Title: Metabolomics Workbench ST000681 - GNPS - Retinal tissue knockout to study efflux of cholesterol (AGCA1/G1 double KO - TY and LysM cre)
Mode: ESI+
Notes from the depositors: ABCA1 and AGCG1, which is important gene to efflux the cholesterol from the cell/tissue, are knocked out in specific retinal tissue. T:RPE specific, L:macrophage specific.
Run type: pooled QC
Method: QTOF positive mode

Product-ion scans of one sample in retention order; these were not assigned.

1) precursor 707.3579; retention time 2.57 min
ProductMz & I(rel) \\
71.0615 & 53 \\
337.2357 & 28 \\
457.3527 & 48 \\
550.3849 & 59 \\
553.2576 & 132 \\
617.4724 & 999 \\
633.3533 & 20 \\
633.4531 & 357 \\
707.3554 & 121 \\

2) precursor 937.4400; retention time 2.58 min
ProductMz & I(rel) \\
301.1409 & 284 \\
637.3076 & 26 \\
659.2884 & 573 \\
724.4120 & 999 \\
937.4426 & 585 \\

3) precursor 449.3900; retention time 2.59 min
ProductMz & I(rel) \\
59.0631 & 29 \\
195.1222 & 160 \\
391.3441 & 191 \\
408.3696 & 118 \\
413.3243 & 999 \\

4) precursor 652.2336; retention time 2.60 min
ProductMz & I(rel) \\
263.1283 & 54 \\
307.1172 & 36 \\
339.2477 & 25 \\
340.2491 & 23 \\
391.3415 & 27 \\
397.2013 & 75 \\
411.1812 & 48 \\
413.3296 & 107 \\
531.2739 & 836 \\
618.3864 & 137 \\
618.4783 & 999 \\
635.2947 & 77 \\

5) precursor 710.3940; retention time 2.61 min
ProductMz & I(rel) \\
74.0977 & 105 \\
411.1820 & 27 \\
413.3230 & 44 \\
531.2768 & 348 \\
618.3815 & 65 \\
618.4805 & 448 \\
635.2875 & 67 \\
675.2624 & 999 \\
710.3935 & 365 \\

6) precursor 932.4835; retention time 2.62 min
ProductMz & I(rel) \\
279.1598 & 20 \\
581.2414 & 147 \\
637.3064 & 999 \\
654.3336 & 482 \\
675.2611 & 35 \\
710.4003 & 25 \\
738.4167 & 413 \\
932.4788 & 100 \\

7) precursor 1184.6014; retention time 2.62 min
ProductMz & I(rel) \\
119.0854 & 25 \\
397.2005 & 51 \\
411.1804 & 26 \\
531.2746 & 999 \\
532.2769 & 47 \\
548.3015 & 157 \\
581.2446 & 43 \\
637.3074 & 384 \\
654.3343 & 169 \\
738.4151 & 49 \\
932.4879 & 33 \\
1184.6050 & 543 \\

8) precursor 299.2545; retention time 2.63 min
ProductMz & I(rel) \\
57.0726 & 73 \\
69.0755 & 63 \\
71.0921 & 64 \\
81.0712 & 68 \\
114.9624 & 82 \\
121.1036 & 36 \\
123.1133 & 45 \\
125.0914 & 36 \\
128.1035 & 52 \\
130.9387 & 785 \\
135.1157 & 89 \\
137.1315 & 51 \\
139.1141 & 38 \\
147.1215 & 36 \\
151.1547 & 38 \\
153.0108 & 94 \\
153.1272 & 41 \\
156.0989 & 51 \\
177.1641 & 53 \\
187.0001 & 641 \\
217.1962 & 40 \\
239.2430 & 37 \\
243.0646 & 199 \\
247.2428 & 232 \\
265.2498 & 150 \\
265.2694 & 39 \\
267.2323 & 44 \\
282.2810 & 999 \\

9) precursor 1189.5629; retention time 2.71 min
ProductMz & I(rel) \\
553.2563 & 879 \\
659.2854 & 29 \\
695.3602 & 999 \\
735.2734 & 107 \\
735.5281 & 22 \\
753.2839 & 23 \\
1189.5588 & 655 \\

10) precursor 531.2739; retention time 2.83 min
ProductMz & I(rel) \\
117.0704 & 18 \\
119.0857 & 754 \\
133.0643 & 177 \\
135.0801 & 21 \\
149.0239 & 281 \\
167.0332 & 41 \\
235.1505 & 34 \\
243.1033 & 22 \\
263.1287 & 84 \\
279.1596 & 29 \\
301.1431 & 96 \\
307.1205 & 50 \\
337.2235 & 31 \\
366.2686 & 36 \\
391.2863 & 68 \\
397.2019 & 93 \\
411.1842 & 68 \\
531.2775 & 999 \\

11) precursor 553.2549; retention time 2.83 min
ProductMz & I(rel) \\
184.0729 & 137 \\
263.1289 & 29 \\
307.1129 & 15 \\
391.2846 & 18 \\
397.2039 & 54 \\
411.1858 & 36 \\
419.1833 & 40 \\
520.3821 & 47 \\
521.4145 & 15 \\
531.2749 & 564 \\
538.3878 & 688 \\
553.2584 & 999 \\

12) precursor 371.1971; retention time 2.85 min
ProductMz & I(rel) \\
59.0618 & 999 \\
129.0536 & 71 \\
149.1287 & 22 \\
158.0950 & 34 \\
241.1794 & 61 \\
288.1411 & 31 \\
317.3105 & 21 \\
353.2989 & 23 \\
354.3459 & 47 \\
371.2008 & 438 \\

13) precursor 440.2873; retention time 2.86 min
ProductMz & I(rel) \\
59.0512 & 27 \\
87.0448 & 89 \\
101.0594 & 28 \\
115.0758 & 39 \\
173.1147 & 24 \\
175.1333 & 112 \\
198.9892 & 26 \\
203.1273 & 67 \\
231.1576 & 67 \\
233.1745 & 96 \\
251.1816 & 35 \\
261.1696 & 28 \\
289.2026 & 25 \\
291.2118 & 28 \\
302.1462 & 137 \\
309.2238 & 23 \\
328.0827 & 22 \\
367.2682 & 999 \\
371.1969 & 112 \\
371.2181 & 45 \\
383.1277 & 23 \\
384.1503 & 75 \\
384.2180 & 58 \\
384.2371 & 28 \\
384.3318 & 972 \\
405.2809 & 29 \\
405.3704 & 87 \\
423.2753 & 37 \\

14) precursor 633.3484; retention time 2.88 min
ProductMz & I(rel) \\
59.0624 & 83 \\
294.3151 & 276 \\
312.3252 & 122 \\
392.2929 & 31 \\
431.3502 & 22 \\
448.3174 & 129 \\
466.3273 & 999 \\
466.4038 & 24 \\
633.3456 & 214 \\

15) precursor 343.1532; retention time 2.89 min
ProductMz & I(rel) \\
59.0525 & 33 \\
59.0604 & 131 \\
83.0502 & 32 \\
137.1307 & 40 \\
149.0226 & 999 \\
150.0247 & 325 \\
151.0264 & 361 \\
159.0658 & 49 \\
159.1001 & 33 \\
163.0716 & 88 \\
170.1213 & 34 \\
205.0824 & 243 \\
206.0877 & 199 \\
207.0946 & 163 \\
281.1134 & 29 \\
281.1619 & 44 \\
302.1475 & 315 \\
302.1655 & 45 \\
313.1372 & 189 \\
313.1580 & 52 \\
313.2334 & 31 \\
313.2641 & 61 \\
313.2803 & 46 \\
313.3633 & 61 \\
321.1920 & 108 \\
338.2183 & 231 \\
338.2299 & 346 \\
343.1509 & 80 \\

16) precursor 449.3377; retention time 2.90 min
ProductMz & I(rel) \\
59.0620 & 806 \\
149.0211 & 526 \\
163.0706 & 70 \\
167.0306 & 134 \\
195.1223 & 299 \\
215.1501 & 63 \\
250.1850 & 70 \\
274.9819 & 91 \\
281.1761 & 82 \\
292.9941 & 72 \\
302.1479 & 53 \\
313.1416 & 65 \\
313.1784 & 81 \\
338.2094 & 133 \\
341.0950 & 315 \\
341.3136 & 56 \\
343.1681 & 204 \\
343.3705 & 91 \\
358.1944 & 64 \\
358.2996 & 280 \\
358.3679 & 999 \\
391.3400 & 385 \\
391.3683 & 60 \\
408.2721 & 93 \\
408.2998 & 136 \\
408.3607 & 210 \\
408.3799 & 124 \\
449.3344 & 147 \\

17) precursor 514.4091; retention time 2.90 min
ProductMz & I(rel) \\
57.0708 & 92 \\
59.0627 & 85 \\
113.0575 & 55 \\
125.0213 & 126 \\
149.0214 & 306 \\
163.0742 & 58 \\
171.0268 & 80 \\
195.1253 & 207 \\
247.1407 & 72 \\
250.1729 & 106 \\
302.1453 & 188 \\
313.1570 & 156 \\
338.2147 & 120 \\
341.0927 & 366 \\
343.1741 & 133 \\
358.2977 & 161 \\
358.3252 & 72 \\
358.3708 & 999 \\
391.3442 & 218 \\
408.2996 & 59 \\
408.3228 & 66 \\
408.3672 & 231 \\
441.3295 & 132 \\
449.2988 & 90 \\
449.3513 & 647 \\
449.4090 & 111 \\
497.3836 & 144 \\
497.4077 & 109 \\

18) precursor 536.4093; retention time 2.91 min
ProductMz & I(rel) \\
104.1071 & 151 \\
149.0199 & 129 \\
171.0307 & 171 \\
181.0828 & 72 \\
184.0771 & 133 \\
195.1239 & 92 \\
302.1521 & 87 \\
338.2263 & 90 \\
341.1018 & 295 \\
341.3015 & 81 \\
343.1761 & 104 \\
358.3005 & 315 \\
358.3698 & 679 \\
391.2780 & 99 \\
391.3549 & 93 \\
408.3219 & 82 \\
408.3716 & 93 \\
449.2489 & 80 \\
449.3470 & 363 \\
449.3687 & 157 \\
479.3818 & 110 \\
497.3689 & 112 \\
497.4054 & 112 \\
514.3398 & 114 \\
514.3835 & 99 \\
514.4009 & 203 \\
514.4242 & 269 \\
536.4109 & 999 \\

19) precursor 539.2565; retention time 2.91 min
ProductMz & I(rel) \\
131.0517 & 62 \\
131.0850 & 132 \\
145.0666 & 54 \\
159.0792 & 821 \\
175.0142 & 150 \\
184.0717 & 65 \\
195.1228 & 117 \\
231.0777 & 142 \\
253.1289 & 57 \\
261.1081 & 71 \\
341.0940 & 110 \\
358.2959 & 101 \\
358.3700 & 303 \\
391.2916 & 49 \\
449.3102 & 98 \\
449.3547 & 209 \\
449.3873 & 52 \\
449.4117 & 49 \\
479.3630 & 47 \\
483.1974 & 181 \\
514.2695 & 65 \\
514.3024 & 56 \\
514.3420 & 126 \\
514.3929 & 66 \\
514.4246 & 107 \\
536.3512 & 54 \\
536.4097 & 999 \\
539.2571 & 936 \\

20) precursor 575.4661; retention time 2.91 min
ProductMz & I(rel) \\
131.0864 & 21 \\
149.0223 & 36 \\
159.0792 & 217 \\
175.0134 & 51 \\
205.0855 & 33 \\
231.0748 & 75 \\
253.1213 & 37 \\
279.1608 & 55 \\
280.1638 & 45 \\
358.3687 & 46 \\
371.2265 & 23 \\
433.1590 & 73 \\
449.3456 & 22 \\
483.1924 & 133 \\
514.4184 & 28 \\
522.4363 & 30 \\
536.4089 & 132 \\
539.2571 & 999 \\
539.3968 & 41 \\
539.4463 & 43 \\
556.2589 & 39 \\
556.2917 & 57 \\
556.3726 & 61 \\
556.4116 & 34 \\
556.4461 & 54 \\
557.4517 & 58 \\
575.4648 & 176 \\

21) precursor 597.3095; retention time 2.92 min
ProductMz & I(rel) \\
59.0619 & 219 \\
279.1645 & 30 \\
279.2302 & 54 \\
281.2439 & 53 \\
299.2594 & 54 \\
317.2687 & 53 \\
391.3579 & 31 \\
449.3483 & 36 \\
455.1323 & 49 \\
483.1918 & 45 \\
536.4086 & 60 \\
539.2577 & 428 \\
539.4617 & 29 \\
541.4660 & 71 \\
544.4790 & 27 \\
556.3607 & 29 \\
557.4536 & 49 \\
559.4714 & 439 \\
562.4887 & 31 \\
575.4676 & 120 \\
577.3673 & 56 \\
577.4805 & 327 \\
579.4739 & 29 \\
579.4952 & 31 \\
594.3784 & 52 \\
594.4081 & 37 \\
594.4858 & 81 \\
597.3064 & 999 \\

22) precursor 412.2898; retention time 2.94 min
ProductMz & I(rel) \\
59.0516 & 66 \\
59.0620 & 177 \\
149.1306 & 54 \\
175.1331 & 43 \\
203.1293 & 50 \\
204.0859 & 60 \\
232.0671 & 42 \\
233.1791 & 35 \\
247.2428 & 95 \\
250.0855 & 156 \\
250.9726 & 66 \\
265.2580 & 253 \\
317.1880 & 58 \\
335.1218 & 313 \\
335.1382 & 60 \\
339.2881 & 306 \\
357.1418 & 61 \\
357.1873 & 48 \\
357.2049 & 182 \\
357.2927 & 210 \\
357.3095 & 194 \\
374.2284 & 132 \\
374.2909 & 141 \\
379.2386 & 112 \\
379.2808 & 999 \\
395.2646 & 233 \\
395.3597 & 37 \\
412.2927 & 330 \\

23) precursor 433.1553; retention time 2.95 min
ProductMz & I(rel) \\
119.0870 & 146 \\
120.0901 & 73 \\
147.1152 & 48 \\
175.1374 & 52 \\
203.1296 & 52 \\
232.0812 & 69 \\
233.1807 & 47 \\
245.0023 & 62 \\
247.2387 & 62 \\
265.2525 & 154 \\
292.9824 & 116 \\
335.1189 & 235 \\
339.2884 & 296 \\
357.2993 & 315 \\
374.2326 & 169 \\
374.2835 & 49 \\
376.3233 & 126 \\
377.3319 & 137 \\
379.2491 & 60 \\
379.2845 & 999 \\
395.2642 & 338 \\
395.3835 & 90 \\
412.2532 & 126 \\
412.2852 & 293 \\
412.3119 & 84 \\
412.3374 & 197 \\
412.3887 & 66 \\
433.1533 & 472 \\

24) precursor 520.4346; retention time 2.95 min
ProductMz & I(rel) \\
223.1697 & 166 \\
233.1702 & 96 \\
235.1659 & 167 \\
247.2426 & 171 \\
265.2544 & 180 \\
335.1238 & 230 \\
339.2909 & 158 \\
357.1920 & 143 \\
357.2618 & 119 \\
357.2866 & 174 \\
357.3067 & 215 \\
367.2793 & 193 \\
377.3324 & 130 \\
379.2829 & 999 \\
395.2626 & 379 \\
412.2948 & 387 \\
433.1588 & 711 \\
433.3169 & 236 \\
433.3760 & 157 \\
467.3212 & 272 \\
467.3383 & 236 \\
484.2430 & 129 \\
484.2862 & 135 \\
484.3124 & 117 \\
484.3464 & 684 \\
484.4178 & 222 \\
503.4012 & 363 \\
520.4282 & 287 \\

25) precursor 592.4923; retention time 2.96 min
ProductMz & I(rel) \\
59.0629 & 42 \\
184.0708 & 89 \\
279.2289 & 88 \\
301.1399 & 999 \\
335.1254 & 24 \\
379.2831 & 44 \\
383.2929 & 32 \\
389.3322 & 29 \\
395.2513 & 25 \\
403.3588 & 27 \\
412.2861 & 33 \\
433.1549 & 43 \\
467.3753 & 30 \\
484.3581 & 42 \\
503.4091 & 113 \\
520.3513 & 110 \\
520.4135 & 73 \\
524.3751 & 607 \\
539.4511 & 74 \\
543.4709 & 28 \\
557.4539 & 234 \\
561.4913 & 78 \\
575.4708 & 232 \\
579.2952 & 85 \\
579.3469 & 45 \\
579.4052 & 33 \\
579.5027 & 181 \\
592.4924 & 135 \\

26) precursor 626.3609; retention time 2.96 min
ProductMz & I(rel) \\
88.1117 & 98 \\
184.0732 & 138 \\
279.2314 & 200 \\
301.1407 & 999 \\
379.2868 & 103 \\
403.3737 & 77 \\
433.1648 & 64 \\
433.3642 & 82 \\
503.4098 & 87 \\
506.3531 & 94 \\
520.3605 & 55 \\
520.4362 & 67 \\
521.4331 & 104 \\
524.3730 & 542 \\
539.4430 & 99 \\
557.4604 & 512 \\
575.4639 & 432 \\
579.2881 & 67 \\
579.3098 & 58 \\
579.4250 & 58 \\
579.4850 & 216 \\
579.5333 & 158 \\
592.3281 & 71 \\
592.3522 & 91 \\
592.3978 & 126 \\
592.4284 & 55 \\
592.4774 & 250 \\
626.3671 & 303 \\

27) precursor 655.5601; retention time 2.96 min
ProductMz & I(rel) \\
59.0619 & 466 \\
279.2208 & 94 \\
301.1406 & 614 \\
412.2901 & 81 \\
433.3517 & 63 \\
449.3631 & 50 \\
462.3439 & 68 \\
484.3468 & 93 \\
520.3926 & 60 \\
520.4351 & 54 \\
524.3727 & 608 \\
539.4266 & 55 \\
557.4602 & 314 \\
561.4778 & 100 \\
575.4672 & 426 \\
579.2991 & 80 \\
579.4744 & 126 \\
582.2538 & 69 \\
592.3570 & 77 \\
592.4105 & 109 \\
592.4787 & 75 \\
592.5105 & 45 \\
626.3425 & 104 \\
626.3712 & 154 \\
626.4965 & 60 \\
626.5381 & 79 \\
638.3149 & 505 \\
655.5631 & 999 \\

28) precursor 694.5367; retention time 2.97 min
ProductMz & I(rel) \\
279.2257 & 64 \\
301.1440 & 288 \\
395.2666 & 59 \\
403.3634 & 91 \\
484.3574 & 54 \\
503.4102 & 73 \\
520.4302 & 68 \\
524.3724 & 397 \\
539.4451 & 133 \\
557.4545 & 350 \\
561.5038 & 58 \\
575.4677 & 350 \\
579.3069 & 49 \\
579.4055 & 75 \\
579.4642 & 93 \\
579.5317 & 639 \\
582.2518 & 207 \\
592.3368 & 50 \\
592.4988 & 97 \\
626.3615 & 120 \\
626.3837 & 93 \\
626.4538 & 59 \\
638.3071 & 532 \\
655.3342 & 132 \\
655.4204 & 317 \\
655.4971 & 77 \\
655.5681 & 999 \\
694.5336 & 201 \\

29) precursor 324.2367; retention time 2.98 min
ProductMz & I(rel) \\
59.0513 & 64 \\
87.0468 & 89 \\
101.0639 & 24 \\
115.0750 & 120 \\
130.9364 & 85 \\
149.0235 & 999 \\
153.0185 & 27 \\
173.1199 & 50 \\
175.1513 & 23 \\
186.9997 & 119 \\
205.0800 & 43 \\
205.1028 & 25 \\
219.0533 & 32 \\
231.1765 & 59 \\
243.0648 & 63 \\
263.2455 & 35 \\
279.0902 & 98 \\
279.1588 & 94 \\
279.1868 & 29 \\
281.2495 & 44 \\
284.1555 & 29 \\
284.2969 & 761 \\
289.2032 & 77 \\
299.1353 & 83 \\
299.1575 & 97 \\
299.2574 & 119 \\
307.1925 & 84 \\
324.2394 & 85 \\

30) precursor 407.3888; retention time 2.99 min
ProductMz & I(rel) \\
149.0228 & 999 \\
167.0342 & 127 \\
279.1644 & 65 \\
284.2970 & 44 \\
366.2584 & 63 \\
391.2864 & 160 \\
